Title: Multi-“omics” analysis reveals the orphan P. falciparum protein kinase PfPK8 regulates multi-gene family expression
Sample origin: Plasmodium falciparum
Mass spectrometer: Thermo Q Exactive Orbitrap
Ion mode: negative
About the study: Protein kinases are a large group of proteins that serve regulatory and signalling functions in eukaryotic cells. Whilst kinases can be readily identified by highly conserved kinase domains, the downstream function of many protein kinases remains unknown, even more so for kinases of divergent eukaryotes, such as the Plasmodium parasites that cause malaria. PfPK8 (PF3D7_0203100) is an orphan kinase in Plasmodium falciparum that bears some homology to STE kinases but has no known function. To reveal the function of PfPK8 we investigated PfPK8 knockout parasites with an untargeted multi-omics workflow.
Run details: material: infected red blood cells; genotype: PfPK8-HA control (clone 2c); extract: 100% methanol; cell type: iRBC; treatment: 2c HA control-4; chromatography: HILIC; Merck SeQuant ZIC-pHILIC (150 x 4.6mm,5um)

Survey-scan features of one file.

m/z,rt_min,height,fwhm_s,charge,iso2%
227.158,28.62,1.1e5,8,-,-
749.491,28.62,9.9e4,16,-,-
248.581,28.62,6.9e4,5,-,-
170.155,28.64,1.3e5,12,-,-
212.835,28.65,2.1e5,9,-,-
461.250,28.65,1.1e5,14,-,-
114.933,28.65,7.6e4,6,-,-
112.994,28.67,3.0e5,32,-,-
101.061,28.67,1.4e5,7,-,-
694.495,28.67,9.4e4,9,-,-
157.087,28.67,9.3e4,13,-,-
778.457,28.67,8.3e4,9,-,-
699.479,28.68,3.5e5,44,-,-
762.482,28.68,1.6e5,22,-,-
535.312,28.68,1.4e5,6,-,-
339.229,28.68,1.1e5,13,-,-
715.467,28.70,1.9e5,18,-,-
378.265,28.70,8.9e4,7,-,-
261.137,28.70,8.0e4,12,-,-
716.524,28.70,7.9e4,11,-,-
112.979,28.71,2.2e5,15,-,-
219.175,28.73,1.8e5,28,-,-
225.115,28.73,8.3e4,23,-,-
112.977,28.75,3.7e5,5,-,-
761.480,28.75,3.4e5,45,-,-
255.205,28.75,2.9e5,6,-,-
255.269,28.75,1.7e5,6,-,-
777.454,28.75,1.6e5,26,-,-
99.045,28.75,7.9e4,6,-,-
114.927,28.75,5.5e4,10,-,-
112.997,28.76,1.2e5,11,-,-
775.471,28.76,7.2e4,20,-,-
223.145,28.79,7.5e4,25,-,-
131.071,28.79,5.2e4,7,-,-
473.311,28.81,4.1e5,52,-,-
144.086,28.81,4.7e4,5,-,-
715.462,28.83,1.5e5,10,-,-
223.798,28.84,9.3e4,32,-,-
495.292,28.84,4.8e4,22,-,-
474.314,28.86,1.1e5,17,-,-
551.285,28.86,6.9e4,6,-,-
799.437,28.86,5.3e4,12,-,-
194.869,28.89,6.4e4,56,-,-
783.461,28.89,5.8e4,13,-,-
196.867,28.90,5.1e4,20,-,-
216.830,28.92,7.8e4,23,-,-
745.560,28.92,5.2e4,47,1,-
225.796,28.92,4.5e4,18,-,-
112.974,28.94,1.4e5,13,-,-
163.113,28.95,8.6e4,21,-,-
149.097,28.95,6.2e4,14,-,-
112.979,28.99,1.7e5,11,-,-
255.243,28.99,5.0e4,76,-,-
227.130,29.00,6.8e4,28,-,-
229.109,29.04,3.4e5,24,1,-
100.985,29.05,4.1e5,23,-,-
163.051,29.07,1.6e5,27,-,-
120.046,29.07,5.6e4,20,-,-
203.834,29.07,4.6e4,40,-,-
112.977,29.14,2.8e5,15,-,-
112.996,29.17,1.1e5,21,-,-
132.868,29.17,6.0e4,32,-,-
205.832,29.17,5.6e4,34,-,-
100.985,29.18,4.2e5,36,-,-
112.994,29.18,2.6e5,12,-,-
221.800,29.18,5.9e4,36,-,-
255.197,29.18,5.3e4,18,-,-
134.865,29.22,6.1e4,18,-,-
255.204,29.25,4.7e4,23,-,-
112.992,29.30,1.7e5,24,-,-
93.034,29.40,1.2e5,18,-,-
112.998,29.47,5.7e4,7,-,-
112.993,29.52,2.0e5,3,-,-
112.993,29.57,2.1e5,18,-,-
112.979,29.57,1.5e5,14,-,-
112.973,29.60,5.5e4,9,-,-
112.977,29.64,2.2e5,22,-,-
156.952,29.65,6.3e4,151,-,-
150.002,29.67,8.3e4,19,-,-
100.985,29.82,3.9e5,39,-,-
227.178,29.84,5.1e4,12,-,-
112.979,29.89,1.4e5,4,-,-
112.994,29.96,2.4e5,4,-,-
112.974,29.96,1.2e5,6,-,-
227.226,29.96,5.4e4,8,-,-
112.996,30.02,1.3e5,7,-,-
112.994,30.14,1.7e5,11,-,-
112.977,30.21,2.1e5,7,-,-
227.177,30.21,4.8e4,22,-,-
149.018,30.26,7.4e4,18,-,-
112.993,30.29,1.9e5,3,-,-
112.979,30.34,1.8e5,4,-,-
112.973,30.34,5.0e4,21,-,-
112.977,30.41,2.2e5,18,-,-
112.996,30.42,1.1e5,5,-,-
112.992,30.47,1.3e5,14,-,-
112.977,30.66,2.2e5,4,-,-
112.994,30.72,2.5e5,11,-,-
112.994,30.79,2.5e5,15,-,-
99.045,30.79,7.9e4,124,-,-
112.972,30.79,5.7e4,5,-,-
96.970,30.89,1.5e5,83,-,-
111.020,30.94,2.7e5,16,-,-
112.979,30.97,1.5e5,12,-,-
112.994,31.04,2.3e5,8,-,-
112.977,31.17,2.0e5,16,-,-
112.993,31.17,1.6e5,8,-,-
113.000,31.17,5.6e4,8,-,-
227.225,31.31,6.1e4,7,-,-
255.261,31.31,5.8e4,12,-,-
112.979,31.36,1.5e5,7,-,-
112.972,31.41,4.9e4,11,-,-
112.977,31.43,2.5e5,10,-,-
112.999,31.44,5.4e4,3,-,-
112.972,31.51,5.3e4,7,-,-
227.178,31.54,5.0e4,23,-,-
112.977,31.61,2.0e5,19,-,-
112.993,31.74,2.1e5,6,-,-
112.994,31.86,2.2e5,18,-,-
